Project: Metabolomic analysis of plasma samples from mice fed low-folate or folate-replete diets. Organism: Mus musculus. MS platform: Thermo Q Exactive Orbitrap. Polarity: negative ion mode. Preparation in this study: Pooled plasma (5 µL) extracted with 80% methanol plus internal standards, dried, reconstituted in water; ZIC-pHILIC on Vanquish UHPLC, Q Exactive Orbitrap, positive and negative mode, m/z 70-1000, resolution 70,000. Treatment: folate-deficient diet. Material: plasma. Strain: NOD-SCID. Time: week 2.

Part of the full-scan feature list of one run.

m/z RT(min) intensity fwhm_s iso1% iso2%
314.074 1.52 8.4e4 8 - -
315.073 1.52 8.0e4 11 - -
332.054 1.52 6.3e4 8 - -
591.449 1.52 6.0e4 5 - -
534.303 1.54 4.1e5 9 - -
456.275 1.54 2.1e5 8 - -
881.524 1.54 1.9e5 12 48 -
901.370 1.54 1.6e5 6 39 -
667.079 1.54 1.6e5 9 - -
604.464 1.54 1.3e5 7 - -
736.524 1.54 1.2e5 6 58 -
673.072 1.54 9.6e4 10 - -
515.238 1.54 9.5e4 7 - -
835.535 1.54 6.8e4 6 - -
929.364 1.54 6.8e4 5 - -
529.217 1.56 4.3e5 10 26 62
861.557 1.56 4.0e5 22 - -
626.274 1.56 4.0e5 10 35 -
279.735 1.56 4.0e5 13 - -
473.283 1.56 3.6e5 9 34 -
561.491 1.56 3.5e5 13 45 -
277.720 1.56 3.0e5 10 - -
529.427 1.56 3.0e5 14 41 -
434.310 1.56 2.8e5 10 29 -
264.210 1.56 2.8e5 10 45 -
890.560 1.56 2.2e5 10 - -
771.524 1.56 1.9e5 15 - -
769.509 1.56 1.7e5 9 - -
627.503 1.56 1.5e5 9 - -
287.733 1.56 1.1e5 7 - -
136.863 1.56 1.0e5 7 - -
579.502 1.56 8.0e4 6 - -
72.703 1.56 7.9e4 7 - -
498.286 1.56 6.4e4 5 - -
500.759 1.56 6.3e4 6 - -
328.286 1.58 3.5e5 7 - -
590.448 1.58 2.6e5 8 - -
909.555 1.58 2.0e5 10 - -
553.427 1.58 1.4e5 6 - -
94.069 1.58 1.4e5 6 - -
739.515 1.58 1.2e5 7 - -
130.931 1.58 1.2e5 3 - -
697.296 1.58 1.2e5 6 - -
296.260 1.58 9.2e4 5 - -
911.570 1.58 9.1e4 8 - -
745.508 1.60 4.1e5 14 - -
671.468 1.60 3.8e5 23 - -
98.398 1.60 3.7e5 22 - -
575.471 1.60 3.4e5 9 - -
533.458 1.60 2.9e5 10 39 -
864.546 1.60 2.2e5 12 - -
574.455 1.60 1.8e5 8 - -
98.510 1.60 1.8e5 25 - -
721.483 1.60 1.7e5 10 - -
498.931 1.60 1.6e5 6 - -
747.523 1.60 1.6e5 10 - -
367.359 1.60 1.3e5 7 - -
93.732 1.60 1.3e5 9 - -
284.296 1.60 1.3e5 5 - -
127.897 1.60 1.3e5 6 - -
297.048 1.60 1.2e5 6 - -
593.481 1.60 1.0e5 6 - -
91.030 1.60 9.2e4 75 - -
96.286 1.60 8.9e4 10 - -
516.290 1.60 8.5e4 5 - -
250.195 1.62 4.0e5 18 - -
773.540 1.62 3.9e5 10 59 -
287.231 1.62 3.8e5 17 - -
833.523 1.62 3.2e5 14 - -
896.602 1.62 3.1e5 23 51 -
577.486 1.62 2.7e5 18 - -
503.412 1.62 2.5e5 18 - -
91.065 1.62 2.3e5 7 - -
397.227 1.62 2.1e5 7 - -
790.544 1.62 1.9e5 12 - -
421.227 1.62 1.8e5 15 - -
340.204 1.62 1.8e5 7 - -
719.469 1.62 1.6e5 7 - -
700.503 1.62 1.6e5 8 - -
695.469 1.62 1.5e5 10 - -
804.559 1.62 1.5e5 7 - -
738.511 1.64 3.4e5 24 - -
286.223 1.64 3.4e5 14 - -
224.179 1.64 3.3e5 15 - -
93.621 1.64 3.0e5 17 - -
337.312 1.64 2.8e5 21 - -
531.443 1.64 2.7e5 8 - -
357.281 1.64 2.2e5 7 - -
860.543 1.64 2.1e5 13 - -
748.532 1.64 2.1e5 6 - -
323.190 1.64 2.0e5 10 - -
832.576 1.64 1.9e5 9 - -
505.427 1.64 1.4e5 9 - -
81.046 1.64 9.9e4 72 - -
297.281 1.66 4.4e5 18 - -
764.528 1.66 4.3e5 18 36 -
114.936 1.66 3.9e5 85 - -
742.543 1.66 3.3e5 15 - -
756.560 1.66 3.2e5 9 59 -
499.380 1.66 3.1e5 20 - -
283.243 1.66 3.0e5 16 - -
96.287 1.66 2.3e5 16 - -
93.845 1.66 1.7e5 10 - -
308.297 1.66 1.7e5 21 - -
94.069 1.68 2.2e5 17 - -
91.065 1.68 2.0e5 13 - -
726.517 1.68 2.0e5 20 - -
96.399 1.68 1.4e5 13 - -
255.340 1.69 3.8e5 11 - -
231.168 1.69 3.5e5 10 - -
238.194 1.69 3.2e5 8 - -
475.380 1.69 3.0e5 17 - -
288.239 1.69 2.8e5 16 - -
573.455 1.69 2.7e5 15 - -
321.244 1.69 2.1e5 11 - -
263.202 1.69 2.1e5 11 - -
784.590 1.69 1.9e5 9 - -
571.168 1.69 1.7e5 10 - -
98.396 1.69 1.4e5 21 - -
447.135 1.71 4.7e5 14 - -
353.201 1.71 4.6e5 14 - -
443.318 1.71 4.4e5 11 - -
70.314 1.71 4.2e5 15 - -
766.544 1.71 4.2e5 18 - -
763.566 1.71 4.2e5 21 45 -
388.156 1.71 4.1e5 17 - -
449.365 1.71 3.8e5 17 - -
746.515 1.71 3.7e5 21 - -
477.396 1.71 3.5e5 10 - -
125.900 1.71 3.0e5 28 - -
519.406 1.71 2.5e5 10 - -
471.349 1.71 2.4e5 22 - -
210.163 1.71 2.2e5 15 - -
740.527 1.71 2.1e5 25 - -
750.551 1.71 2.1e5 15 - -
417.338 1.71 2.0e5 8 - -
521.422 1.71 1.9e5 14 - -
293.249 1.71 1.8e5 16 - -
390.241 1.71 1.8e5 14 - -
237.186 1.73 4.1e5 14 - -
80.965 1.73 3.6e5 44 - -
698.490 1.73 3.2e5 20 - -
258.191 1.73 2.9e5 13 - -
421.333 1.73 2.7e5 15 - -
264.161 1.73 2.2e5 15 - -
780.560 1.73 2.0e5 25 - -
71.013 1.73 1.6e5 9 - -
91.178 1.73 1.6e5 30 - -
222.163 1.75 4.6e5 10 - -
248.582 1.75 4.2e5 10 - -
293.213 1.75 3.7e5 16 - -
417.302 1.75 3.6e5 15 - -
116.935 1.75 2.6e5 26 - -
330.174 1.75 2.4e5 15 - -
247.171 1.75 2.2e5 9 - -
465.360 1.75 1.9e5 17 - -
239.202 1.77 4.3e5 14 - -
235.171 1.77 3.4e5 20 - -
279.358 1.77 3.2e5 10 - -
196.985 1.77 2.7e5 13 - -
389.271 1.77 2.7e5 21 - -
205.160 1.77 2.5e5 20 - -
792.545 1.77 2.3e5 23 - -
767.549 1.77 2.1e5 20 - -
213.186 1.79 4.7e5 13 - -
610.376 1.79 3.8e5 17 - -
196.147 1.79 3.1e5 11 - -
415.286 1.79 2.2e5 11 - -
501.301 1.79 2.1e5 8 - -
301.228 1.79 1.7e5 15 - -
474.368 1.79 1.6e5 17 - -
224.680 1.79 1.5e5 9 - -
239.060 1.81 4.1e5 13 - -
620.296 1.81 4.0e5 17 - -
391.286 1.81 3.7e5 9 - -
90.954 1.81 3.5e5 9 - -
211.171 1.81 3.5e5 13 - -
462.274 1.81 3.5e5 23 - -
699.499 1.81 3.2e5 30 - -
188.097 1.81 2.9e5 8 - -
265.181 1.81 2.8e5 14 - -
365.271 1.81 2.4e5 13 - -
253.181 1.81 2.0e5 18 - -
956.608 1.81 1.9e5 17 - -
393.302 1.81 1.8e5 11 - -
223.134 1.83 3.6e5 9 - -
419.318 1.83 3.4e5 18 - -
469.366 1.83 3.2e5 13 - -
263.165 1.83 2.8e5 9 - -
461.328 1.83 2.6e5 21 - -
283.228 1.83 2.5e5 6 - -
226.182 1.83 2.3e5 14 - -
227.166 1.83 1.8e5 14 - -
407.281 1.83 1.5e5 9 - -
608.359 1.85 4.5e5 17 - -
313.239 1.85 4.5e5 17 - -
269.140 1.85 3.9e5 8 - -
479.299 1.85 3.9e5 13 - -
193.091 1.85 3.8e5 7 - -
305.049 1.85 3.6e5 6 - -
490.295 1.85 3.1e5 15 - -
463.344 1.85 3.0e5 21 - -
251.129 1.85 2.9e5 10 - -
496.276 1.85 2.9e5 14 - -
106.041 1.85 2.8e5 7 - -
849.609 1.85 2.8e5 34 - -
363.255 1.85 2.7e5 11 - -
598.317 1.85 1.9e5 8 - -
564.333 1.85 1.8e5 22 - -
833.524 1.85 1.8e5 9 - -
132.057 1.85 1.7e5 26 - -
78.958 1.85 1.6e5 13 - -
484.259 1.87 4.3e5 23 42 -
209.119 1.87 4.0e5 7 - -
603.465 1.87 2.3e5 9 - -
240.161 1.87 2.1e5 10 - -
519.406 1.87 1.6e5 8 - -
723.499 1.87 1.5e5 13 - -
351.255 1.87 1.4e5 13 - -
351.186 1.87 1.3e5 8 - -
611.380 1.87 1.1e5 18 - -
109.975 1.87 9.9e4 14 - -
550.316 1.89 4.1e5 20 - -
570.344 1.89 3.8e5 23 - -
211.134 1.89 3.0e5 15 - -
521.345 1.89 2.5e5 17 - -
862.561 1.89 2.2e5 11 - -
508.259 1.89 2.2e5 18 - -
361.240 1.89 1.9e5 7 - -
249.150 1.89 1.8e5 28 - -
523.361 1.89 1.6e5 14 - -
954.590 1.89 1.6e5 15 - -
566.348 1.89 1.5e5 11 - -
721.485 1.89 1.4e5 11 - -
281.121 1.89 1.4e5 7 - -
233.155 1.89 1.4e5 21 - -
439.275 1.89 1.4e5 16 - -
436.284 1.89 1.2e5 16 - -
179.092 1.90 3.7e5 6 - -
952.576 1.90 3.0e5 13 - -
419.258 1.90 2.6e5 21 - -
930.588 1.90 2.3e5 20 - -
504.309 1.90 2.0e5 15 - -
540.331 1.90 2.0e5 16 - -
507.253 1.90 1.9e5 17 - -
125.001 1.90 1.8e5 16 - -
932.603 1.90 1.7e5 17 - -
123.057 1.90 1.6e5 10 - -
492.250 1.90 1.6e5 15 - -
928.573 1.92 3.3e5 16 53 -
347.154 1.92 3.2e5 7 - -
492.311 1.92 3.0e5 24 - -
228.161 1.92 2.1e5 6 - -
503.301 1.92 2.1e5 18 - -
603.315 1.92 2.0e5 15 - -
429.302 1.92 1.9e5 16 - -
339.689 1.94 3.1e5 15 - -
335.224 1.94 3.0e5 13 - -
275.187 1.94 2.9e5 8 - -
431.220 1.94 2.4e5 16 - -
262.145 1.94 1.9e5 12 - -
270.172 1.94 1.9e5 11 - -
568.328 1.94 1.8e5 16 - -
291.037 1.94 1.6e5 12 - -
381.205 1.94 1.3e5 16 - -
168.116 1.94 1.3e5 15 - -
599.321 1.94 1.3e5 11 - -
181.124 1.94 1.3e5 17 - -
94.069 1.94 1.2e5 29 - -
166.041 1.94 1.1e5 6 - -
578.349 1.94 1.1e5 12 - -
942.592 1.94 1.1e5 9 - -
337.239 1.96 3.3e5 14 - -
281.269 1.96 2.9e5 8 - -
149.097 1.96 2.6e5 11 - -
449.328 1.96 2.2e5 11 - -
90.954 1.96 2.0e5 16 - -
327.255 1.96 1.6e5 8 - -
149.010 1.96 1.4e5 10 - -
201.150 1.96 1.4e5 7 - -
349.240 1.96 1.1e5 8 - -
325.239 1.98 4.1e5 10 - -
156.116 1.98 2.8e5 9 - -
162.116 1.98 2.7e5 10 - -
121.102 1.98 2.6e5 6 - -
528.295 1.98 2.1e5 18 - -
347.224 1.98 1.1e5 14 - -
231.161 2.00 4.7e5 8 - -
224.130 2.00 2.8e5 9 - -
333.208 2.00 2.0e5 13 - -
177.093 2.00 1.7e5 8 - -
512.269 2.00 1.5e5 15 - -
256.192 2.00 1.4e5 10 - -
579.316 2.00 1.3e5 22 - -
355.250 2.00 1.2e5 15 - -
248.130 2.00 1.1e5 5 - -
407.221 2.02 4.5e5 22 - -
203.129 2.02 2.9e5 9 - -
323.162 2.02 2.4e5 8 - -
323.223 2.02 2.3e5 13 - -
125.900 2.02 1.7e5 7 - -
321.208 2.02 1.7e5 9 - -
341.234 2.02 9.5e4 13 - -
384.186 2.04 2.4e5 10 - -
341.282 2.04 1.2e5 9 - -
726.517 2.04 1.1e5 17 - -
170.119 2.04 8.4e4 15 - -
725.515 2.06 1.4e5 16 - -
351.219 2.06 1.1e5 13 - -
345.208 2.08 4.7e5 16 26 -
213.093 2.08 3.9e5 8 - -
321.193 2.08 2.2e5 8 - -
225.150 2.08 2.2e5 7 - -
329.144 2.08 1.7e5 7 - -
187.098 2.08 1.6e5 12 - -
340.191 2.08 1.2e5 13 - -
299.224 2.08 1.2e5 8 - -
154.100 2.10 4.6e5 8 - -
583.258 2.10 3.3e5 12 38 -
160.066 2.10 2.6e5 8 - -
405.266 2.10 2.4e5 12 - -
239.141 2.10 1.7e5 240 - -
153.092 2.10 1.4e5 17 - -
145.124 2.10 1.1e5 7 - -
225.008 2.10 1.0e5 6 - -
197.119 2.10 9.3e4 12 - -
453.264 2.10 8.4e4 8 - -
148.100 2.12 3.0e5 8 - -
238.109 2.12 2.6e5 238 - -
229.145 2.12 1.5e5 20 - -
271.086 2.12 1.4e5 6 - -
358.170 2.14 4.6e5 7 - -
142.100 2.14 3.9e5 7 - -
415.198 2.14 2.4e5 8 - -
169.088 2.14 2.2e5 8 - -
425.232 2.14 1.9e5 14 - -
361.203 2.14 1.8e5 12 - -
263.202 2.14 1.3e5 7 - -
344.209 2.14 1.2e5 9 - -
130.931 2.14 8.4e4 8 - -
249.186 2.15 4.7e5 6 - -
173.119 2.15 3.2e5 7 - -
307.192 2.15 2.7e5 12 - -
246.114 2.15 2.6e5 5 - -
245.140 2.15 2.2e5 7 - -
147.092 2.15 2.1e5 7 - -
212.130 2.15 2.1e5 6 - -
125.900 2.15 2.0e5 7 - -
331.193 2.15 1.7e5 14 - -
186.114 2.15 1.6e5 8 - -
196.098 2.15 1.5e5 6 - -
239.202 2.15 1.0e5 7 - -
197.082 2.15 7.3e4 15 - -
377.271 2.17 4.6e5 7 27 -
153.020 2.17 4.5e5 10 - -
263.150 2.17 4.2e5 5 - -
134.085 2.17 4.1e5 5 - -
297.171 2.17 4.0e5 7 - -
295.123 2.17 3.1e5 6 - -
273.171 2.17 2.7e5 6 - -
365.234 2.17 2.7e5 7 - -
179.035 2.17 2.6e5 5 - -
145.087 2.17 2.5e5 5 - -
295.156 2.17 2.4e5 9 - -
311.187 2.17 2.3e5 7 - -
380.258 2.17 2.2e5 8 - -
307.156 2.17 2.1e5 3 - -
299.187 2.17 2.1e5 14 - -
356.155 2.17 1.6e5 5 - -
327.182 2.17 1.5e5 8 - -
376.227 2.17 1.5e5 6 - -
327.219 2.17 1.5e5 6 - -
325.203 2.17 1.5e5 16 - -
243.124 2.17 1.5e5 8 - -
379.141 2.17 1.4e5 15 - -
227.129 2.17 1.3e5 14 - -
154.088 2.17 1.3e5 12 - -
199.098 2.17 1.2e5 16 - -
175.098 2.17 1.2e5 5 - -
188.039 2.17 1.1e5 6 - -
323.187 2.17 1.1e5 10 - -
305.177 2.17 1.0e5 8 - -
185.082 2.17 1.0e5 29 - -
199.134 2.17 9.9e4 8 - -
181.018 2.17 9.8e4 12 - -
219.124 2.17 9.4e4 6 - -
339.219 2.17 9.0e4 8 - -
239.093 2.17 9.0e4 12 - -
181.087 2.17 8.9e4 13 - -
205.160 2.17 8.2e4 9 - -
287.151 2.17 8.2e4 7 - -
337.133 2.19 4.0e5 6 - -
258.172 2.19 3.8e5 6 - -
185.028 2.19 3.7e5 12 - -
256.156 2.19 2.9e5 5 - -
127.077 2.19 2.9e5 6 - -
243.161 2.19 2.8e5 8 - -
183.103 2.19 2.7e5 7 - -
242.141 2.19 2.7e5 5 - -
163.077 2.19 2.6e5 7 - -
